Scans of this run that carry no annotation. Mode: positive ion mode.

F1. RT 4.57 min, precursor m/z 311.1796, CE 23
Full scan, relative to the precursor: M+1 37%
50.969  82
58.897  77
65.991  78
91.054  100
153.106  76
161.096  87

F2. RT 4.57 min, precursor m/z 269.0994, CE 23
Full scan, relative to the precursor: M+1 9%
269.099  100
269.190  2
269.226  1
269.246  1

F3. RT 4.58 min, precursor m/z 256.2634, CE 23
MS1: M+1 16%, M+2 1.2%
256.263  100

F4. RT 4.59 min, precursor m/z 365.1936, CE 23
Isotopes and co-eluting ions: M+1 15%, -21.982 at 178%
139.079  3
248.005  4
292.678  3
323.173  3
365.193  100

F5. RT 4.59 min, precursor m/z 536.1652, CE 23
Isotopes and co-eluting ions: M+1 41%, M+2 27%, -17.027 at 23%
92.882  18
162.854  17
184.073  54
207.153  26
281.051  32
299.061  100
363.280  20
415.036  43

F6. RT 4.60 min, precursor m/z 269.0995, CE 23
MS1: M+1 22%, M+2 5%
67.095  34
88.962  33
129.151  35
269.100  100

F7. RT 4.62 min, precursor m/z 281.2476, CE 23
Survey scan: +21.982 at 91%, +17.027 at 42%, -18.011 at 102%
166.846  23
281.247  100

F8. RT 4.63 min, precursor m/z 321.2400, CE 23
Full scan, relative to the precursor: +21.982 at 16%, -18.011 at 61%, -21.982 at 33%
56.004  2
59.958  2
160.984  2
176.217  2
202.066  4
321.240  100

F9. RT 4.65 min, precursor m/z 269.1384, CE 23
269.099  100

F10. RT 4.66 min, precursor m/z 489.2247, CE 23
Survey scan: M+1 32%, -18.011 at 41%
70.057  3
267.089  3
325.975  3
489.225  100

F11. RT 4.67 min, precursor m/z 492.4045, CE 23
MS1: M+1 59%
116.895  41
119.157  44
147.894  39
184.073  100
215.871  48
225.066  48
377.197  43
449.196  49

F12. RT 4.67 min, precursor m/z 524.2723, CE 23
184.073  100
185.077  9
186.078  5
463.220  4
524.272  35

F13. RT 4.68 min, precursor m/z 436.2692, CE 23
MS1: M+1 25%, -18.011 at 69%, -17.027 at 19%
50.053  99
116.060  82
138.950  78
145.959  83
236.886  81
286.311  93
327.677  100
388.700  75

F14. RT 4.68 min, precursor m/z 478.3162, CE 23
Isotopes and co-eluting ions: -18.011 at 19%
67.903  97
136.056  99
231.043  100

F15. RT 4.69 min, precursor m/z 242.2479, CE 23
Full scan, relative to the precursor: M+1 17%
242.247  100

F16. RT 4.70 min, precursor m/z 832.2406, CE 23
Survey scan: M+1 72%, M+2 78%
199.038  14
221.085  18
239.095  17
281.051  17
299.062  34
313.705  13
355.070  100
356.071  76
429.089  20
430.092  15
624.551  13

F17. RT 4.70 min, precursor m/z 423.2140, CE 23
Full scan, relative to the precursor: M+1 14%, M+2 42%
51.912  3
127.015  3
392.972  3
423.214  100

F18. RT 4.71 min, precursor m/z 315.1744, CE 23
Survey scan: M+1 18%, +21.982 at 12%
150.906  85
178.966  100

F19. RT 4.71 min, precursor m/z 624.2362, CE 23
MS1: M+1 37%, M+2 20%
82.036  7
146.923  6
165.158  5
184.073  100
185.078  7
216.276  8
221.085  10
239.095  15
283.019  12
295.103  14
367.916  5
432.162  6
444.258  22

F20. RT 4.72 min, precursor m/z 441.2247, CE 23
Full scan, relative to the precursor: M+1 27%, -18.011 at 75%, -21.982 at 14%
54.900  2
142.905  2
159.843  2
244.117  2
255.960  2
280.304  2
298.884  2
441.224  100

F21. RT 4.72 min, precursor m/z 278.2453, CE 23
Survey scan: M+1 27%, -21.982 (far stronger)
53.412  8
53.445  8
53.866  8
68.471  10
101.170  9
141.904  8
143.552  9
150.454  9
213.573  11
278.245  100

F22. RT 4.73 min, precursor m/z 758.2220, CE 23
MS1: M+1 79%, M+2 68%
149.045  11
167.056  13
221.085  16
225.043  7
239.095  21
281.051  33
295.103  8
299.062  100
341.019  11
355.070  44
359.028  33
415.037  44
429.089  73
503.107  56

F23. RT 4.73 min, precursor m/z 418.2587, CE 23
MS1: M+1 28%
55.891  80
85.030  70
158.058  74
163.046  100
194.884  71
205.796  87
214.783  80

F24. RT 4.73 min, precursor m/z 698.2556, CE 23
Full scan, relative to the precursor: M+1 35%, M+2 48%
82.874  5
95.916  5
103.859  6
116.090  4
184.073  100
221.085  13
225.044  5
239.095  12
295.103  23
301.972  4
369.122  15
479.488  6
515.372  6
664.453  15

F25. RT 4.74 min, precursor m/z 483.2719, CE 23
78.059  53
95.128  48
115.985  43
133.086  75
155.012  52
185.165  47
191.952  46
243.854  48
281.148  47
326.368  44
467.355  100

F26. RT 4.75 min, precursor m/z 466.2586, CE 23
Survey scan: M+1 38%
54.978  90
62.032  73
82.929  92
96.103  84
106.040  93
120.993  98
284.277  96
335.182  100
450.256  80

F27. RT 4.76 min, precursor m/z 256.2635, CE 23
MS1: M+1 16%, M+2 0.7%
256.263  100

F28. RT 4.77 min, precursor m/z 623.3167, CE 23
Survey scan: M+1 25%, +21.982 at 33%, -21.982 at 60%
129.063  2
184.073  42
185.077  4
265.009  3
283.019  6
341.305  2
443.253  18
580.002  2
605.303  4
623.316  100

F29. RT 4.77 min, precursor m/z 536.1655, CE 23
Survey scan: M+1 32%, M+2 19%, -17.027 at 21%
73.894  12
184.074  28
247.152  13
254.190  12
276.255  12
281.052  38
299.062  100
415.037  23
503.108  25

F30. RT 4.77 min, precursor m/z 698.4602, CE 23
184.073  100
221.084  7
239.095  9
295.103  11
369.121  14
515.372  9
537.342  6
550.350  4
639.363  7
649.431  6
664.455  29

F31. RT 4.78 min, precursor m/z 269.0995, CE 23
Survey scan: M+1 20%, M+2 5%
269.099  100
269.226  1
269.247  1

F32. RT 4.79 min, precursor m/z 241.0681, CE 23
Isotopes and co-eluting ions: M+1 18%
93.870  62
171.832  55
241.068  100

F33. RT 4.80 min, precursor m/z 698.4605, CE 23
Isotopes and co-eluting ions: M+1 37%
184.073  100
185.077  9
187.786  5
221.084  8
222.089  5
239.095  6
295.103  8
321.780  5
370.122  8
488.331  5
538.345  9
551.353  6
640.367  5
665.457  53

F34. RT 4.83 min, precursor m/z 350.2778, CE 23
90.977  3
126.910  3
256.749  3
282.905  3
292.993  3
305.140  3
350.278  100

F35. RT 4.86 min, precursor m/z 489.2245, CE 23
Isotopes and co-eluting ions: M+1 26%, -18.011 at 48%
90.070  3
148.014  3
219.887  3
276.827  3
333.398  4
411.450  3
418.995  4
489.225  100

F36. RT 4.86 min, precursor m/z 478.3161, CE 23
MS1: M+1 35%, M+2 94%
64.084  84
73.034  70
78.014  87
103.863  76
125.971  74
132.038  100
203.828  89
421.256  72

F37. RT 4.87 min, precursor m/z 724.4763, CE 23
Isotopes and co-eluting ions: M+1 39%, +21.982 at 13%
184.073  100
563.359  10
592.966  4
675.448  6
690.470  35

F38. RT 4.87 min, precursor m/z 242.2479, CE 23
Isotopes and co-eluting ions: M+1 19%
242.248  100

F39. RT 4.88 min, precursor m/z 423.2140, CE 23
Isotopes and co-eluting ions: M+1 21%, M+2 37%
91.104  3
112.109  3
142.111  3
154.123  4
171.149  7
423.214  100

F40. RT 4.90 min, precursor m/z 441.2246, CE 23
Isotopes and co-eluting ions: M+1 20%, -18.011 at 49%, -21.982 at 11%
209.117  2
215.070  2
270.030  2
308.838  2
378.166  2
378.687  2
441.225  100

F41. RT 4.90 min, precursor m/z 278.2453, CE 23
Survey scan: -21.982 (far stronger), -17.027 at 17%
64.895  9
80.948  14
182.923  9
278.245  100

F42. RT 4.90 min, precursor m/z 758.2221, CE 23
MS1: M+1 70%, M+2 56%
149.045  9
167.056  10
221.084  18
225.043  12
239.095  18
281.051  29
299.062  100
341.018  9
355.070  51
359.029  37
415.037  40
429.088  65
503.108  48
758.224  9

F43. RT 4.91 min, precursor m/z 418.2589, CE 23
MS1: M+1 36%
61.756  98
63.776  100
154.940  88
164.312  86
189.315  83
255.583  90
269.449  83

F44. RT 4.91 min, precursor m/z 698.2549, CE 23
184.073  100
222.089  5
239.095  6
295.103  6
341.123  7
369.123  4
515.370  11
537.342  11
550.348  5
621.436  4
639.362  20
649.431  8
664.454  57

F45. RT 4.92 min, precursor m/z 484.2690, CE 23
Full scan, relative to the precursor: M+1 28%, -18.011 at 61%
53.938  14
107.038  14
133.086  17
154.179  13
379.161  13
484.275  100

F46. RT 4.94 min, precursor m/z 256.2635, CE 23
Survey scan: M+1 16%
256.263  100

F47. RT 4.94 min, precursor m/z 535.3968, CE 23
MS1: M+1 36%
63.043  2
100.907  2
112.142  2
275.893  2
281.051  2
299.062  5
316.752  2
366.973  2
394.305  2
420.666  2
456.515  2
482.389  2
503.108  2
535.396  100

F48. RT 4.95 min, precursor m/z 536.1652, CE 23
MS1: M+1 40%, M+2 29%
76.937  16
84.865  19
85.107  15
88.040  16
104.107  28
184.073  74
206.887  19
209.776  18
274.075  16
281.052  28
299.062  100
415.037  35
503.106  42
518.359  35

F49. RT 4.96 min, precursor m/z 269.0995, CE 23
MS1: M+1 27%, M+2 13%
61.962  1
152.019  2
187.097  2
269.099  100

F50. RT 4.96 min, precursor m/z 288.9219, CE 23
56.896  32
65.047  28
90.977  88
111.118  29
175.897  33
220.935  100
223.015  29
256.264  85

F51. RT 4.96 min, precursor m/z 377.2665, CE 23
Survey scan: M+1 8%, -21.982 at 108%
130.876  2
132.889  2
209.118  2
209.922  2
238.040  3
377.266  100

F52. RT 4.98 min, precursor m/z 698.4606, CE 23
80.948  5
86.096  9
184.073  76
221.084  8
239.095  17
295.103  18
299.063  6
369.123  19
515.371  61
537.343  9
592.059  4
621.437  5
639.363  100
664.453  41

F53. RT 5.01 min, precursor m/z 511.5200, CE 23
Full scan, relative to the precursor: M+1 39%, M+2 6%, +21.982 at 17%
79.092  70
102.967  63
118.134  56
198.064  63
256.262  100
280.732  71
284.281  54
410.504  66
452.806  65
464.549  60
485.706  57

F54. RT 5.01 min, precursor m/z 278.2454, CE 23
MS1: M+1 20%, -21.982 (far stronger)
54.915  60
80.948  73
116.900  69
149.023  100
163.922  62
175.181  58
188.882  58
227.222  64

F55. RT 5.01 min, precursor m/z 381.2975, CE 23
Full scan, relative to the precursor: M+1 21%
266.921  2
290.336  2
381.298  100

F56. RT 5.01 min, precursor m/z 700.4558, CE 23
138.022  5
143.164  5
168.911  6
184.073  100
202.066  10
221.085  6
406.739  5
441.172  6
459.183  53
467.167  5
517.385  7
524.373  5
641.375  16
700.453  49

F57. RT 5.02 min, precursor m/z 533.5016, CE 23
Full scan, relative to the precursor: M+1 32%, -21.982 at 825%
92.057  37
107.858  31
132.033  33
200.040  33
255.934  34
276.818  34
372.698  36
392.323  100
393.298  39

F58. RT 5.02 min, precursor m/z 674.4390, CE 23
89.060  5
184.073  100
323.184  6
433.186  5
527.301  5
674.440  38

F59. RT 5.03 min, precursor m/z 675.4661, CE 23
184.073  100

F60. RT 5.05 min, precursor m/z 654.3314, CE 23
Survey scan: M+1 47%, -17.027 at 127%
126.925  20
184.074  100
199.793  22
268.727  21
281.809  22
303.729  19
385.880  19
543.646  20
622.407  40

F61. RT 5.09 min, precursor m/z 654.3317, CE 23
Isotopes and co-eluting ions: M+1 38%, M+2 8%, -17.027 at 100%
103.853  81
116.151  83
132.906  95
151.115  94
154.938  83
156.821  93
164.976  98
340.309  91
471.541  97
603.325  100

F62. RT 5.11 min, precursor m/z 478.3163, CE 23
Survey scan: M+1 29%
63.091  58
79.921  62
144.136  60
202.066  100
213.190  65
236.978  66
239.212  63
327.730  62
334.939  63
335.377  76

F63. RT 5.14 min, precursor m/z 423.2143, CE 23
59.087  3
66.989  3
122.133  3
142.068  3
157.134  3
162.174  3
171.150  6
176.867  3
219.026  3
226.746  3
423.214  100

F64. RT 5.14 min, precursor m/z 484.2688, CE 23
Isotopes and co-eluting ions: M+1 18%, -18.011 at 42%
89.060  11
102.850  12
175.092  10
176.800  11
300.996  14
343.310  20
363.286  12
484.275  100

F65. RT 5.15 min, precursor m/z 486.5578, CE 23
53.013  80
104.032  80
139.169  99
181.034  76
237.808  78
361.847  100

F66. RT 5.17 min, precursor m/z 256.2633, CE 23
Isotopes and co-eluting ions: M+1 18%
256.263  100

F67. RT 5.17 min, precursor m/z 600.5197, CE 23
69.049  58
184.074  100
400.013  64
438.804  67

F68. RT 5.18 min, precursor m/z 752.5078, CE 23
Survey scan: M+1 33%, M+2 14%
159.859  4
184.073  100
185.077  5
675.485  16
703.482  10
718.500  46

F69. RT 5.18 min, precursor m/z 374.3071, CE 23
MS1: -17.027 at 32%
53.029  100
56.980  91
58.969  89
182.968  93

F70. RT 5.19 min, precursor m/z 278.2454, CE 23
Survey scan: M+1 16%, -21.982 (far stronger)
69.008  2
79.973  2
223.977  3
265.334  3
278.245  100

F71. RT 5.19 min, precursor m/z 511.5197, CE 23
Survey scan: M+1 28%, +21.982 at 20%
81.012  91
126.956  78
266.152  100

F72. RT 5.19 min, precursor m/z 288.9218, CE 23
56.902  17
63.971  20
90.977  60
141.172  20
165.132  19
220.935  33
256.263  100
257.267  25
262.138  18

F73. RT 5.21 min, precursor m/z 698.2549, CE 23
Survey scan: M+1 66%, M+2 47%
74.968  29
184.073  77
221.085  79
229.220  28
239.095  86
295.103  100
299.062  64
369.121  72
421.370  31
473.500  29
551.643  32
634.570  32
639.365  91

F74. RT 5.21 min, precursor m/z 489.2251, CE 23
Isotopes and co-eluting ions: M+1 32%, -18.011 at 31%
88.978  4
91.058  3
239.985  3
342.145  3
489.225  100

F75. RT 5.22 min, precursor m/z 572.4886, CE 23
89.060  80
104.107  51
133.086  79
177.112  62
229.216  46
440.349  35
513.294  100

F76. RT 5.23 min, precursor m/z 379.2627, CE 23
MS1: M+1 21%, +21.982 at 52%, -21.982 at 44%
90.970  6
93.100  6
112.871  6
187.109  5
191.047  6
379.263  100

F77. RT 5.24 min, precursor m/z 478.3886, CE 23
58.899  6
92.944  6
110.954  7
121.045  6
138.028  5
146.971  6
315.111  6
432.242  6
478.387  100

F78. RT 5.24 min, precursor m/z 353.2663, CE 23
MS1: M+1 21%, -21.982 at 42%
353.266  100

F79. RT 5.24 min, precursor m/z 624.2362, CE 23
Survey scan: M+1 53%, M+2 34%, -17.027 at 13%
112.986  40
129.848  41
184.074  100
202.066  61
221.084  54
239.096  46
265.962  44
295.103  56
369.121  58
474.559  45

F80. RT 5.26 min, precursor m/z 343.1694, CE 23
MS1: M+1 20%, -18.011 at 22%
51.014  72
91.930  100
144.826  74
145.069  85
183.896  94
238.080  74
239.875  80
267.275  74

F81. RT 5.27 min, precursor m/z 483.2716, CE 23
71.897  5
71.899  5
73.021  4
101.931  4
202.066  7
231.246  4
272.741  4
427.285  13
483.272  100

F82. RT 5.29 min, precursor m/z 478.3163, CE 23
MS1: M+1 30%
54.778  85
54.807  95
68.681  88
71.078  85
71.577  81
73.206  100
79.693  97
80.310  80
90.246  92
163.682  96
392.038  93

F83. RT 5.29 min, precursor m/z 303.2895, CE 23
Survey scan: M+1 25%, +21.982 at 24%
54.972  44
94.937  42
190.055  47
237.134  100

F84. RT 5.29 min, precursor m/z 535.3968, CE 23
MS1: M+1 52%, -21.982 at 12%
130.843  1
245.801  1
246.153  2
250.037  1
269.065  1
281.049  2
299.062  3
503.107  1
535.396  100

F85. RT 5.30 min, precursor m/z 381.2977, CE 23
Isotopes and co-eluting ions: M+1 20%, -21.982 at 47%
182.002  3
381.297  100

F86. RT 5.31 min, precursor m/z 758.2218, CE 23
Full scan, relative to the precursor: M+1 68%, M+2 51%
149.045  8
167.056  8
184.073  15
221.085  17
225.043  7
239.095  22
281.051  25
299.062  100
355.070  40
359.029  40
415.037  39
429.088  54
503.108  59
758.227  8

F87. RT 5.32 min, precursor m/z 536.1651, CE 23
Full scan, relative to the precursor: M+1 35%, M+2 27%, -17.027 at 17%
102.932  19
115.144  19
210.149  19
281.050  23
299.062  100
395.315  27
415.035  34
423.059  20
503.108  46

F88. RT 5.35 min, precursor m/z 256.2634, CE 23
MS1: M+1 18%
256.263  100

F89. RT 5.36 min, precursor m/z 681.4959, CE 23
172.111  19
177.112  88
184.073  46
219.974  23
221.138  100
265.164  25
360.707  23
443.462  23
515.222  21
518.815  23
606.079  20

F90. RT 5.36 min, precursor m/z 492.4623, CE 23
92.234  83
92.344  80
103.526  89
121.602  85
149.581  82
155.461  90
159.746  100
256.421  92

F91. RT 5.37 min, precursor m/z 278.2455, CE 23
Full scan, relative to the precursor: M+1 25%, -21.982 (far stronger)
149.023  8
221.178  6
278.245  100

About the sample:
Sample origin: Homo sapiens
Mass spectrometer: Thermo Orbitrap Exploris 240
This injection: material: cultured fibroblast cells; strain: HFF-hTERT fibroblasts; treatment: mock infection; time: 48 hours post infection; chromatography: Reversed phase; Phenomenex Kinetex C18 (100 x 2.1mm,2.6um)
Project: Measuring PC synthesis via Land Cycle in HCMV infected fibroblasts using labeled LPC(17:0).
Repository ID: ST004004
